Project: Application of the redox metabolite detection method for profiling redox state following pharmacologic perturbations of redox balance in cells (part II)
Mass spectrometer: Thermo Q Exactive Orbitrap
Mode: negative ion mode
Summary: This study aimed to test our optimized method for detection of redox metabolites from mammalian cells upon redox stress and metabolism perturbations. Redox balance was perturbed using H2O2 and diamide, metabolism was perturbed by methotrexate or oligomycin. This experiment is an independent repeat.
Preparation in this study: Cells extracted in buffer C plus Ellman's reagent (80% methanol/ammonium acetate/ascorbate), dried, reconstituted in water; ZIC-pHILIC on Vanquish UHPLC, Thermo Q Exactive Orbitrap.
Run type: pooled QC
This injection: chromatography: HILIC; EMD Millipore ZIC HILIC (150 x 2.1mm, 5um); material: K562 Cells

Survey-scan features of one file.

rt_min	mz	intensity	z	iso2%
1.00	300.810	3.0e4	-	-
1.00	263.881	2.9e4	-	-
1.00	245.875	2.8e4	-	-
1.00	115.921	2.8e4	-	-
1.00	257.847	2.4e4	-	-
1.00	221.082	2.3e4	-	-
1.00	163.077	2.1e4	-	-
1.02	244.875	1.6e5	-	-
1.02	256.846	8.0e4	-	-
1.02	328.017	4.1e4	-	-
1.02	278.828	3.8e4	-	-
1.02	350.840	3.7e4	-	-
1.04	195.906	1.3e5	-	-
1.04	201.906	1.1e5	-	-
1.04	156.921	9.3e4	-	-
1.04	272.883	6.5e4	-	-
1.04	327.955	3.9e4	-	-
1.04	223.888	3.5e4	-	-
1.04	367.947	3.5e4	-	-
1.04	315.894	3.1e4	-	-
1.04	206.163	2.8e4	-	-
1.04	112.988	2.4e4	-	-
1.04	217.854	2.2e4	-	-
1.08	178.903	2.1e5	-	-
1.08	207.103	2.1e4	-	-
1.08	366.814	2.1e4	-	-
1.11	86.000	1.9e5	-	-
1.11	118.927	1.5e5	-	-
1.11	99.926	6.4e4	-	-
1.11	139.911	3.3e4	-	-
1.11	116.925	3.0e4	-	-
1.11	131.071	2.2e4	-	-
1.11	118.952	2.1e4	-	-
1.15	136.892	1.1e5	-	-
1.15	305.972	3.0e4	-	-
1.15	390.832	2.7e4	-	-
1.15	177.129	2.5e4	-	-
1.15	123.045	2.4e4	-	-
1.15	145.087	2.3e4	-	-
1.18	260.849	3.7e4	-	-
1.18	238.913	3.7e4	-	-
1.18	249.171	2.9e4	-	-
1.18	329.853	2.4e4	-	-
1.18	72.993	2.4e4	-	-
1.18	317.891	2.3e4	-	-
1.18	173.046	2.2e4	-	-
1.22	246.930	4.2e4	-	-
1.22	99.045	3.4e4	-	-
1.22	160.936	2.8e4	-	-
1.22	105.989	2.8e4	-	-
1.22	227.129	2.8e4	-	-
1.22	153.092	2.6e4	-	-
1.22	151.077	2.6e4	-	-
1.22	225.150	2.6e4	-	-
1.22	312.902	2.1e4	-	-
1.26	207.103	2.6e4	-	-
1.26	196.904	2.5e4	-	-
1.29	239.129	2.1e4	-	-
1.33	129.039	2.8e4	-	-
1.33	213.143	2.4e4	-	-
1.33	88.988	2.4e4	-	-
1.33	258.921	2.2e4	-	-
1.33	315.255	2.2e4	-	-
1.33	226.109	2.1e4	-	-
1.33	328.879	2.1e4	-	-
1.37	83.014	3.3e4	-	-
1.37	152.072	2.8e4	-	-
1.37	188.093	2.5e4	-	-
1.37	123.057	2.3e4	-	-
1.37	116.934	2.1e4	-	-
1.40	125.024	2.4e4	-	-
1.40	154.999	2.2e4	-	-
1.40	401.292	2.2e4	-	-
1.44	187.061	2.7e4	-	-
1.44	111.045	2.4e4	-	-
1.44	142.051	2.3e4	-	-
1.44	112.040	2.3e4	-	-
1.44	221.182	2.1e4	-	-
1.46	352.895	2.1e4	-	-
1.48	156.943	5.1e4	-	-
1.48	201.113	3.0e4	-	-
1.48	93.018	2.7e4	-	-
1.48	293.195	2.3e4	-	-
1.48	86.025	2.2e4	-	-
1.48	120.972	2.1e4	-	-
1.51	116.072	2.8e4	-	-
1.51	141.056	2.4e4	-	-
1.55	265.164	2.6e4	-	-
1.58	240.144	3.0e4	-	-
1.58	245.039	2.7e4	-	-
1.58	174.041	2.4e4	-	-
1.62	883.539	2.3e5	-	-
1.62	834.531	2.1e5	-	-
1.62	786.534	1.9e5	-	-
1.62	863.569	1.7e5	-	-
1.62	887.570	1.5e5	-	-
1.62	889.586	9.7e4	-	-
1.62	772.533	8.5e4	-	-
1.62	465.305	7.3e4	1	-
1.62	221.118	6.1e4	-	-
1.62	489.278	4.1e4	-	-
1.62	416.761	3.9e4	-	-
1.62	309.101	3.7e4	-	-
1.62	393.769	2.9e4	-	-
1.62	223.077	2.7e4	-	-
1.62	243.160	2.6e4	-	-
1.62	597.485	2.5e4	-	-
1.64	599.502	2.2e4	-	-
1.66	714.511	2.1e5	-	-
1.66	894.591	2.0e5	1	-
1.66	223.028	1.8e5	-	-
1.66	536.505	1.7e5	1	-
1.66	760.520	1.6e5	-	-
1.66	720.501	1.5e5	-	-
1.66	762.513	1.5e5	1	-
1.66	700.533	1.3e5	-	-
1.66	534.489	1.2e5	1	-
1.66	791.546	9.0e4	-	-
1.66	573.381	7.4e4	1	-
1.66	698.517	6.8e4	-	-
1.66	365.343	5.5e4	-	-
1.66	309.280	5.0e4	-	-
1.66	644.601	5.0e4	1	-
1.66	741.530	4.9e4	-	-
1.66	135.895	4.7e4	-	-
1.66	240.059	4.5e4	-	-
1.66	381.233	3.9e4	-	-
1.66	379.753	3.9e4	-	-
1.66	241.057	3.8e4	-	-
1.66	913.582	3.7e4	-	-
1.66	339.327	3.5e4	-	-
1.66	429.374	3.4e4	-	-
1.66	646.616	3.3e4	-	-
1.66	373.046	2.8e4	-	-
1.66	686.482	2.5e4	-	-
1.66	441.253	2.2e4	-	-
1.66	393.375	2.2e4	-	-
1.68	688.496	8.3e4	1	-
1.68	367.359	4.4e4	-	-
1.68	321.211	3.2e4	-	-
1.68	587.361	2.5e4	-	-
1.69	699.500	2.4e5	1	-
1.69	673.484	2.3e5	1	-
1.69	804.581	2.2e5	1	-
1.69	91.178	1.8e5	-	-
1.69	353.201	1.7e5	1	-
1.69	892.577	1.4e5	-	-
1.69	806.559	1.4e5	-	-
1.69	840.547	1.4e5	1	-
1.69	874.623	1.3e5	-	-
1.69	91.176	1.3e5	-	-
1.69	872.607	1.1e5	-	-
1.69	896.606	1.1e5	-	-
1.69	671.468	9.6e4	-	-
1.69	779.568	8.7e4	-	-
1.69	698.561	7.6e4	1	-
1.69	726.548	7.6e4	-	-
1.69	645.452	7.6e4	1	-
1.69	337.206	7.4e4	1	-
1.69	94.068	7.3e4	-	-
1.69	672.499	7.0e4	-	-
1.69	88.063	7.0e4	-	-
1.69	91.289	6.9e4	-	-
1.69	273.127	5.3e4	-	-
1.69	131.035	5.2e4	-	-
1.69	311.296	4.9e4	-	-
1.69	337.331	4.7e4	-	-
1.69	90.952	4.3e4	-	-
1.69	90.954	4.2e4	-	-
1.69	307.265	3.9e4	-	-
1.69	227.072	3.5e4	-	-
1.69	267.161	3.0e4	-	-
1.69	295.138	2.9e4	-	-
1.69	325.157	2.6e4	-	-
1.69	429.323	2.5e4	-	-
1.69	447.065	2.5e4	-	-
1.69	255.124	2.2e4	-	-
1.73	269.249	2.3e5	-	-
1.73	267.233	1.9e5	1	-
1.73	397.227	1.1e5	-	-
1.73	832.575	8.9e4	-	-
1.73	816.544	8.9e4	-	-
1.73	788.525	8.1e4	-	-
1.73	752.551	7.4e4	-	-
1.73	701.536	6.7e4	-	-
1.73	697.484	6.6e4	1	-
1.73	828.580	6.1e4	-	-
1.73	437.241	4.9e4	-	-
1.73	689.479	4.2e4	-	-
1.73	386.183	3.2e4	-	-
1.73	243.124	3.1e4	-	-
1.73	390.240	2.5e4	-	-
1.73	226.109	2.2e4	-	-
1.75	672.472	6.5e4	-	-
1.76	369.981	2.3e5	-	-
1.76	778.566	1.8e5	-	-
1.76	332.006	1.8e5	-	-
1.76	761.551	1.7e5	1	-
1.76	143.916	1.2e5	-	-
1.76	758.576	1.1e5	-	-
